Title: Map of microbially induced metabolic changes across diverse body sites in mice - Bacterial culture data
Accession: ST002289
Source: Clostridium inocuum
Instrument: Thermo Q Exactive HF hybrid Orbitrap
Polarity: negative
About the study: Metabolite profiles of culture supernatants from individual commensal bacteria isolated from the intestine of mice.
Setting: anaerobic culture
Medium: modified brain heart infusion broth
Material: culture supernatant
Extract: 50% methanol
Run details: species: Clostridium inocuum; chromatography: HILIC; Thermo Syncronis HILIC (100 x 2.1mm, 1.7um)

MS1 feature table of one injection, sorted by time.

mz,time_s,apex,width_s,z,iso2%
473.223,487,1.8e4,3,-,-
356.142,487,1.6e4,5,-,-
174.076,488,5.6e4,3,-,-
112.963,488,1.9e4,5,-,-
576.232,488,1.1e5,3,1,-
326.132,488,9.0e4,5,1,-
360.187,488,7.1e4,3,-,-
293.113,488,6.3e4,3,-,-
277.085,488,5.5e4,3,-,-
406.192,488,5.3e4,3,1,-
505.195,488,5.3e4,2,-,-
198.049,488,4.5e4,3,-,-
682.375,488,2.8e4,3,1,-
242.125,488,2.4e4,3,-,-
284.135,488,2.0e4,3,-,-
259.142,488,1.2e4,4,-,-
346.160,489,8.0e4,4,-,-
309.108,489,5.0e4,2,-,-
373.171,489,3.6e4,3,-,-
332.181,489,3.2e4,3,-,-
267.097,489,2.7e4,5,-,-
295.092,489,1.6e4,3,-,-
380.103,489,1.1e4,4,-,-
187.108,490,8.2e4,4,-,-
575.302,490,6.8e4,2,-,-
306.093,490,5.9e4,31,-,-
343.197,490,2.3e4,5,-,-
640.328,490,1.8e4,3,-,-
575.336,490,1.4e4,3,-,-
316.150,491,1.0e5,4,1,-
329.181,491,7.9e4,3,1,-
267.097,491,7.3e4,2,1,-
144.027,491,3.7e4,3,-,-
348.122,491,3.5e4,2,1,-
545.234,491,2.9e4,2,-,-
360.176,491,2.2e4,8,-,-
240.009,491,2.0e4,3,-,-
355.197,491,2.0e4,5,-,-
457.228,491,1.6e4,4,-,-
338.134,491,1.5e4,4,-,-
